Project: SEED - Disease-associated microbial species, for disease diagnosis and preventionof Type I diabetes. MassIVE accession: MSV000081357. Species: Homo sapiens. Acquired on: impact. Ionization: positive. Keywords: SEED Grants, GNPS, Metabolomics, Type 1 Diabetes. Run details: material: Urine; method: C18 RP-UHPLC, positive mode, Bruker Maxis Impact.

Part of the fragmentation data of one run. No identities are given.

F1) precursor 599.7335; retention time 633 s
over 50%: 380.2451,389.2500,409.2664,438.2873,447.2939,467.3108,599.7343 | 15 to 50%: 117.0906,175.1333,351.2244,409.7720,438.7930,467.8118,505.3360

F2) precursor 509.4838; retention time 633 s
over 50%: 509.4838 | 4 to 15%: 506.4742,507.4752 | up to 4%: 492.4502,507.3242

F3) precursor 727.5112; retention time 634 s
over 50%: 727.5117 | 4 to 15%: 226.9521,724.2483,724.4977 | up to 4%: 216.9231,609.4220,709.7391,709.9984,724.0030,724.5655,724.7597,725.0226,725.4990,725.8345

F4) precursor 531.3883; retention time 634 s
over 50%: 531.3871 | 4 to 15%: 158.9632,226.9524 | up to 4%: 90.9773,142.1602,516.4578,517.4592,529.3730

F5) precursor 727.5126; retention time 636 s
over 50%: 727.5129 | 4 to 15%: 723.9968,724.2556,724.5029,724.7502,725.4971 | up to 4%: 216.9237,226.9505,709.4923,709.9892,710.2415,724.9962,725.1459,725.8263

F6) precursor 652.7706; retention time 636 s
over 50%: 337.1051 | 15 to 50%: 338.1072,628.7645,629.0950,629.4318,652.7695 | 4 to 15%: 226.9518,609.4146,609.7469,628.0916,629.7689 | up to 4%: 158.9639,610.0835,628.4182

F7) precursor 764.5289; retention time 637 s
over 50%: 764.5303 | 15 to 50%: 744.8481,745.1813,745.5139 | 4 to 15%: 226.9514,727.5087,728.0137,745.8525,746.1871 | up to 4%: 90.9751,158.9648,216.9254,352.9012,728.5161

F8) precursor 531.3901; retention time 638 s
over 50%: 531.3871 | 4 to 15%: 158.9639,226.9488,516.4588 | up to 4%: 90.9790,129.9850,529.3411,529.3782,529.4641,529.8175

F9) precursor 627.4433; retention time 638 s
over 50%: 226.9507,609.4156,609.7474 | 15 to 50%: 158.9639,216.9244,389.2500,409.2644,438.2885,447.2957,505.3355,563.3770,610.0878,621.4219,624.0308

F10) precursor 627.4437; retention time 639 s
over 50%: 216.9220,226.9523,389.2506,409.2721,438.2865,447.2946,496.3303,505.3348,563.3741,609.4144,609.7444,621.4163 | 15 to 50%: 409.7651,467.3135

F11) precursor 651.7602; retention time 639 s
over 50%: 337.1048,628.7627,629.0972,629.4306 | 15 to 50%: 338.1082,629.7657 | 4 to 15%: 226.9520,628.0899,628.4239,630.0955 | up to 4%: 339.1086,630.4323,648.4449,649.4573

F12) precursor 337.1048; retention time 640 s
over 50%: 337.1039 | 4 to 15%: 267.1554,335.1838 | up to 4%: 335.2196

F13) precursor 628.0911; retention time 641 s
over 50%: 628.0903 | 4 to 15%: 409.2698,438.2908,447.2924,505.3340,563.3749,621.4169 | up to 4%: 313.1995,380.2480,389.2509,467.3132,496.3298,609.4163,609.7484

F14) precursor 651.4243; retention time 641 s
over 50%: 628.7618,629.0973,629.4312 | 15 to 50%: 337.1042,629.7653 | 4 to 15%: 338.1075,628.0906,628.4246,630.0997 | up to 4%: 630.4349

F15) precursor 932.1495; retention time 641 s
over 50%: 932.1503 | 4 to 15%: 930.6471 | up to 4%: 226.9487,447.2960,505.3385,563.3757,621.4220,679.4637,737.5083,795.5332,902.6265,903.1218,929.1655

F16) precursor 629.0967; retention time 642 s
over 50%: 629.0963 | up to 4%: 447.2921

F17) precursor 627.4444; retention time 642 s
over 50%: 389.2529,409.2667,438.2881,447.2943,467.3084,505.3338,563.3755,621.4224 | 15 to 50%: 226.9508,313.1970,380.2482,380.7495,467.8129,496.3278

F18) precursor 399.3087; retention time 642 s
over 50%: 399.3089 | 15 to 50%: 396.4556 | 4 to 15%: 129.9871,397.4603 | up to 4%: 90.9756,261.1109,265.9643,397.2968

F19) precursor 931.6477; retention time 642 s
over 50%: 931.6485 | up to 4%: 117.0909,157.1238,175.1354,447.2929,505.3368,563.3824,621.4234,679.4600,795.5444

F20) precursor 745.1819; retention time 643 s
over 50%: 745.1823 | up to 4%: 226.9526,265.9614,409.7708,438.2844,467.3131,525.3585,628.7574,629.0986,629.4213,724.5059,737.5089,742.0082,742.5142

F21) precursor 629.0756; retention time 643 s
over 50%: 628.7404,629.0748,629.4095 | up to 4%: 628.0684,628.4017

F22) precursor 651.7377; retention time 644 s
over 50%: 628.7402,629.0758,629.4104 | 15 to 50%: 337.0930,629.7446 | 4 to 15%: 338.0978,630.0764 | up to 4%: 628.0672,628.4065,630.4131

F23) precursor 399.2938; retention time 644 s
over 50%: 399.2953 | 4 to 15%: 129.9833,396.4441,397.4458 | up to 4%: 261.1006,397.2758

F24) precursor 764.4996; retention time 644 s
over 50%: 764.5041 | 4 to 15%: 744.8217,745.1569 | up to 4%: 158.9596,216.9139,226.9429,438.2710,438.7752,447.2776,467.2942,496.3154,525.3389,745.4928,745.8274

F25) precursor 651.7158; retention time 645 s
over 50%: 628.7203,629.0547,629.3887 | 15 to 50%: 337.0817,629.7237 | 4 to 15%: 338.0846,630.0571 | up to 4%: 628.3784,630.3928,648.3978,648.7358

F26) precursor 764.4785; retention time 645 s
over 50%: 764.4781 | 4 to 15%: 745.1340 | up to 4%: 158.9547,216.9070,226.9373,438.2584,467.2769,467.7807,496.2945,629.3887,744.7990,745.4651,745.8002,746.1420

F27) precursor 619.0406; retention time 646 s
over 50%: 380.2216,389.2246,409.2397,438.2604,447.2627,467.2784,619.0396 | 15 to 50%: 117.0835,313.1770,351.2008,438.7612,467.7819,496.2971,505.3018

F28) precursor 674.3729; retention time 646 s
over 50%: 628.7203,629.0538,629.3891,672.0718,672.4061,672.7406 | 15 to 50%: 337.0837,365.1128,629.7249 | 4 to 15%: 226.9357,265.9431,630.0537,648.4086,671.7343

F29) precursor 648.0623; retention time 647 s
over 50%: 628.7207,629.0552,629.3900 | 15 to 50%: 337.0826,629.7234,648.0659 | 4 to 15%: 630.0604 | up to 4%: 338.0836

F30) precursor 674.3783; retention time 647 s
over 50%: 628.7212,629.0564,629.3901,672.0715,672.4069,672.7413 | 15 to 50%: 337.0824,365.1118,629.7220,648.4048 | 4 to 15%: 226.9357,630.0623,648.0637,671.3982

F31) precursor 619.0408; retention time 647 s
over 50%: 117.0830,380.2199,389.2257,409.2398,438.2599,447.2615,467.2762,496.2986,619.0416 | 15 to 50%: 351.2034,371.2151,438.7625,505.3011,539.9701

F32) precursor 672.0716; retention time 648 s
over 50%: 628.7188,629.0567,629.3899,672.0718 | 15 to 50%: 629.7258,648.0639,648.4014 | 4 to 15%: 226.9355,265.9439,630.0530,647.3994,647.7305,648.7356,649.0691

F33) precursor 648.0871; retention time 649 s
over 50%: 628.7424,629.0770,629.4108,648.0885 | 15 to 50%: 337.0940,629.7455 | 4 to 15%: 630.0823 | up to 4%: 338.0972

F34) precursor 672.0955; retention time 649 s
over 50%: 628.7445,629.0785,629.4108,648.0873,648.4233,672.0956 | 15 to 50%: 629.7472,647.4168,647.7550,648.7579,649.0918 | 4 to 15%: 226.9443,265.9538,630.0808

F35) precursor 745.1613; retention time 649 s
over 50%: 745.1580 | 4 to 15%: 129.9839,226.9425,265.9543,327.2157,329.2296,611.4784,612.4839,629.4053 | up to 4%: 158.9579,628.7470,629.0710,709.7073,742.4887

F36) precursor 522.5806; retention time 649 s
over 50%: 522.5815 | 4 to 15%: 520.4710,520.5625 | up to 4%: 158.9595,216.9134,270.3109,519.3112,519.4606,519.8175,520.3268

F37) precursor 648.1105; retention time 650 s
over 50%: 628.7629,629.0966,648.1100 | 15 to 50%: 337.1041,629.4310 | 4 to 15%: 629.7656 | up to 4%: 338.1071,630.1002,646.5579

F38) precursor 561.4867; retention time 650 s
over 50%: 561.4875 | 15 to 50%: 559.5125 | 4 to 15%: 90.9767,158.9642,226.9548,333.2802,558.4999 | up to 4%: 218.9174,334.2832,337.1049,558.4240,559.3791

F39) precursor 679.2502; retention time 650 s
over 50%: 365.1371 | 15 to 50%: 327.2274,337.1057,366.1420,611.4987 | 4 to 15%: 226.9511,329.2427,338.1053,612.5043,628.7657,629.0953,647.7700,648.1059,677.4775

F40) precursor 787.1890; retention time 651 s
over 50%: 764.1963,764.5298,764.8644 | 15 to 50%: 765.1976,765.5339 | 4 to 15%: 226.9530,756.5378,765.8651 | up to 4%: 628.7646,745.1674,757.0377,764.6508,783.5370,785.5423

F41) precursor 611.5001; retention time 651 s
over 50%: 327.2271,329.2417,611.5007 | 15 to 50%: 328.2314,609.4132,609.7520 | 4 to 15%: 158.9625,226.9533,330.2449,337.1025,608.5402 | up to 4%: 135.0012,270.9797,609.5756

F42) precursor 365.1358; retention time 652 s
over 50%: 365.1365 | 15 to 50%: 90.9769,158.9645 | 4 to 15%: 226.9515,243.0995 | up to 4%: 161.0179,363.2194

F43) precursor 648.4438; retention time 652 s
over 50%: 648.4438 | 15 to 50%: 628.7622,629.0955 | 4 to 15%: 337.1047,629.4312 | up to 4%: 338.1091,409.2659,438.2845,505.3356,629.7659,630.0968,646.5574

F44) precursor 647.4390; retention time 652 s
over 50%: 628.7623,647.4378 | 15 to 50%: 337.1042,629.0958,629.4289 | 4 to 15%: 338.1067,629.7646 | up to 4%: 438.2899,447.2943,467.3093,496.3363,563.3756,621.4171,630.0950

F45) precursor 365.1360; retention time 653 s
over 50%: 90.9769,365.1360 | 15 to 50%: 158.9637 | 4 to 15%: 161.0197,226.9512 | up to 4%: 159.9695,243.1001

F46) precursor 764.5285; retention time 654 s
over 50%: 764.5291 | up to 4%: 216.9221,226.9511,409.2687,438.2846,467.3079,496.3304,496.8326,525.3552,744.8444

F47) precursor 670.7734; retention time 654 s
over 50%: 648.1095,648.4442,648.7792 | 15 to 50%: 649.1113 | 4 to 15%: 628.7610,629.0985,647.4382,647.7731,649.4477 | up to 4%: 226.9522,629.4321,649.7819

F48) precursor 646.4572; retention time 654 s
over 50%: 337.1048,628.7621,629.0956 | 15 to 50%: 389.2498,409.2679,438.2884,447.2929,467.3084,505.3351,563.3738,621.4211,629.4313 | 4 to 15%: 380.2438,644.6147

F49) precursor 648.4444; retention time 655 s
over 50%: 648.4438 | up to 4%: 337.1051,338.1108,628.7609,629.0976,629.4313

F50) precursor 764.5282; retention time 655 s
over 50%: 764.5295 | up to 4%: 216.9230,226.9509,438.2862,467.3093,496.3265,525.3552,554.3733,583.3992,737.5052,744.8434

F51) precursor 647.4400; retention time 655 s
over 50%: 647.4379 | 15 to 50%: 337.1045 | 4 to 15%: 389.2519,409.2662,438.2898,447.2937,467.3095,496.3271,505.3346,563.3782,621.4201,628.7608,629.0958,629.4299

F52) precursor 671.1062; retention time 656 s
over 50%: 648.1099,648.4442,648.7788 | 15 to 50%: 649.1146 | 4 to 15%: 647.4377,647.7737,649.4486 | up to 4%: 649.7850

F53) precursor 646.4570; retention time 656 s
over 50%: 337.1050,628.7633 | 15 to 50%: 351.2240,380.2455,389.2513,409.2685,438.2900,447.2938,467.3109,496.3320,505.3368,563.3777,621.4189,629.0959

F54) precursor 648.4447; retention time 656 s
over 50%: 648.4440 | up to 4%: 337.1050

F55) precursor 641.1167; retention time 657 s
over 50%: 638.0947,638.4293,638.7642 | 15 to 50%: 380.2463,409.2692,438.2870,447.2932,639.0983 | 4 to 15%: 389.2506,438.7936,467.3113,467.8123,496.3302,639.4300

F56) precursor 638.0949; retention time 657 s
over 50%: 638.0944 | 15 to 50%: 158.9644,226.9508,380.2461,389.2510,409.2680,438.2899,447.2948,467.3087 | 4 to 15%: 351.2242,438.7906,496.3329,505.3342,525.3523

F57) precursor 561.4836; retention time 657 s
over 50%: 561.4855 | 15 to 50%: 226.9514 | 4 to 15%: 90.9775,158.9637,218.9196,333.2786,558.4996,559.5135 | up to 4%: 264.2710,305.2518,334.2816,337.1115,559.3903

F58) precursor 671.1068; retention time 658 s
over 50%: 648.1104,648.4448,648.7787 | 15 to 50%: 649.1140 | 4 to 15%: 649.4481 | up to 4%: 647.4385,647.7717,649.7814

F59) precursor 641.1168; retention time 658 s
over 50%: 638.0959,638.4285,638.7628 | 15 to 50%: 380.2471,389.2510,409.2666,438.2881,438.7925,447.2939,467.3104,467.8109,496.3329,639.1007 | 4 to 15%: 117.0911

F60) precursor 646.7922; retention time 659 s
over 50%: 337.1048,447.2926,505.3349,621.4193 | 15 to 50%: 380.2486,389.2509,409.2686,438.2906,438.7911,467.3099,467.8130,496.3309,525.3531,563.3801

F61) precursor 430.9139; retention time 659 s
over 50%: 90.9765,158.9648,226.9510 | 15 to 50%: 429.3180 | 4 to 15%: 227.9482,365.1410,429.2790

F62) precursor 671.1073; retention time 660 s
over 50%: 648.1105,648.4445,648.7791 | 15 to 50%: 649.1138 | 4 to 15%: 649.4462 | up to 4%: 649.7805

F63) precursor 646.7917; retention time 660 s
over 50%: 337.1044,389.2520,409.2691,438.2916,447.2935,467.3091,505.3373,563.3778,621.4160 | 15 to 50%: 117.0917,313.1988,331.2103,380.2461,496.3318

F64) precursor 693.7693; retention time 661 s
over 50%: 648.1099,648.4434,648.7800 | 15 to 50%: 649.1116,691.4644,691.7989,692.1332 | 4 to 15%: 158.9649,216.9218,226.9518,649.4485,667.4587,691.1298 | up to 4%: 649.7784

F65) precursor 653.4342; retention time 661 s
over 50%: 337.1050 | 15 to 50%: 338.1076,649.4502,649.7831,650.1140,653.4380 | 4 to 15%: 226.9504,628.7596,629.0961,648.4464,648.7789,649.1151,650.4510 | up to 4%: 158.9632

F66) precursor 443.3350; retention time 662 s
over 50%: 443.3337 | 4 to 15%: 440.5087,441.3177 | up to 4%: 129.9867,179.0686,333.1069,389.1706

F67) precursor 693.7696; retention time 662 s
over 50%: 648.1101,648.4454,648.7788 | 15 to 50%: 649.1133,691.4637,691.7990,692.1332 | 4 to 15%: 216.9214,226.9506,649.4453,667.7890,690.8052,691.1279 | up to 4%: 667.4594

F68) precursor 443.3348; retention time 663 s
over 50%: 443.3352 | 4 to 15%: 440.5075,441.3171 | up to 4%: 107.9677,129.9868,158.9646,179.0709,259.0312,315.0977,337.0979,389.1677

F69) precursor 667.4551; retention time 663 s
over 50%: 648.1102,648.4454,648.7795 | 15 to 50%: 649.1152,667.4564 | 4 to 15%: 649.4479 | up to 4%: 665.5718

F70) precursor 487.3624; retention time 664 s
over 50%: 487.3609 | 4 to 15%: 90.9766,158.9656,216.9244,226.9533,484.4533,485.3505,485.4534 | up to 4%: 80.9498,129.9882

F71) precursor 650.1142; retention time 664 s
over 50%: 648.1096,648.4440

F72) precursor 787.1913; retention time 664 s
over 50%: 764.1945,764.5308,764.8648,785.5541 | 15 to 50%: 765.1973,765.5353 | 4 to 15%: 226.9530,648.4485,765.8674,783.5385,783.8785,784.2118,784.5440 | up to 4%: 648.1157

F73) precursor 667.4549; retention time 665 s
over 50%: 648.1103,648.4443,648.7784 | 15 to 50%: 649.1132,667.4571 | 4 to 15%: 649.4491 | up to 4%: 226.9508,664.4714,665.5717

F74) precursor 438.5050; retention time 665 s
over 50%: 438.5028 | up to 4%: 129.9871,214.2514,436.2745,436.3989

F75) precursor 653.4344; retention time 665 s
over 50%: 337.1043 | 15 to 50%: 338.1080,649.7806,650.1147 | 4 to 15%: 226.9508,648.7756,649.1130,649.4473,650.4498,653.4383 | up to 4%: 158.9633,243.9418,648.4399,651.5762

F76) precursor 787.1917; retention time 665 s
over 50%: 764.1939,764.5278,764.8639 | 15 to 50%: 765.1982,765.5341,783.8810,785.5527 | 4 to 15%: 226.9509,648.1060,765.8697,783.5447,784.2095,784.5473 | up to 4%: 648.4445

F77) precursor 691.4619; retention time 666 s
over 50%: 648.1085,648.4442,648.7779,667.4567,667.7913 | 15 to 50%: 226.9512,649.1118,666.7856,667.1182,668.1210,691.4628 | 4 to 15%: 216.9223,649.4448,668.4591

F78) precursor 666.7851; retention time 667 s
over 50%: 648.1098,648.4445 | 15 to 50%: 648.7792,666.7852 | 4 to 15%: 649.1129,663.4659 | up to 4%: 226.9507,649.4466,664.4668

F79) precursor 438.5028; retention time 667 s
over 50%: 438.5036 | up to 4%: 90.9763,129.9883

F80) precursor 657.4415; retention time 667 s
over 50%: 657.4423 | 4 to 15%: 389.2525,438.2867,447.2926,467.3111,496.3297 | up to 4%: 226.9516,351.2263,371.2404,409.2664,621.4252,642.1114,642.4337,642.7715

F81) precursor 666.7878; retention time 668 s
over 50%: 648.1098,648.4443,666.7866 | 15 to 50%: 648.7795 | 4 to 15%: 226.9510,649.1104,649.4459,663.4678,664.4689

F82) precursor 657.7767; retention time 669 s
over 50%: 657.7763 | 4 to 15%: 389.2495,409.2675,438.2885,447.2902,525.3502,642.4453 | up to 4%: 313.1999,371.2397,380.2486,467.8137,496.3296,505.3413,642.7721

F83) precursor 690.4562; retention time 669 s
over 50%: 667.4573,667.7914,668.1268 | 15 to 50%: 648.1080,648.4461,666.7835,667.1210,668.4607 | 4 to 15%: 216.9235,226.9536,648.7800,649.1094,668.7963 | up to 4%: 669.1205

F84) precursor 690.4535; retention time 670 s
over 50%: 667.4570,667.7913,668.1261 | 15 to 50%: 668.4594 | 4 to 15%: 226.9508,648.1090,648.4429,648.7830,666.7856,667.1183,668.7931 | up to 4%: 669.1285

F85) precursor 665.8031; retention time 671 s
over 50%: 648.1099,648.4447,663.4636 | 15 to 50%: 226.9512,648.7776 | 4 to 15%: 389.2507,438.2864,447.2967,467.3087,496.3337,505.3340,563.3742,621.4197,662.5706

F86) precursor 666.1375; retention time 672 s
over 50%: 648.1074,648.4428,663.4659 | 15 to 50%: 226.9516,389.2503,409.2656,438.2892,447.2944,496.3314,505.3361,563.3816,621.4198,648.7785,664.4683

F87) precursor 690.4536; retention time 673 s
over 50%: 667.4568,667.7913,668.1253 | 15 to 50%: 668.4601 | 4 to 15%: 666.7850,667.1207,668.7932 | up to 4%: 226.9506,648.4416,669.1302

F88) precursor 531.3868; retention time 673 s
over 50%: 531.3862 | 15 to 50%: 158.9645 | 4 to 15%: 90.9771,226.9514 | up to 4%: 129.9881,261.1096,529.3170,529.3755,529.8198

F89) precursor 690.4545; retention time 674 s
over 50%: 667.4571,667.7916,668.1257 | 15 to 50%: 668.4607 | 4 to 15%: 668.7944 | up to 4%: 666.7850,667.1198,669.1281

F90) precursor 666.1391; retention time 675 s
over 50%: 447.2920,505.3369,648.1064,663.4631 | 15 to 50%: 226.9513,380.2475,389.2513,409.2646,438.2918,467.3105,563.3768,621.4187,648.4427,664.4710

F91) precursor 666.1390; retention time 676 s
over 50%: 389.2512,409.2674,438.2855,447.2922,663.4647,664.4733 | 15 to 50%: 380.2453,438.7862,467.3096,496.3295,505.3356,563.3761,621.4182,648.1089
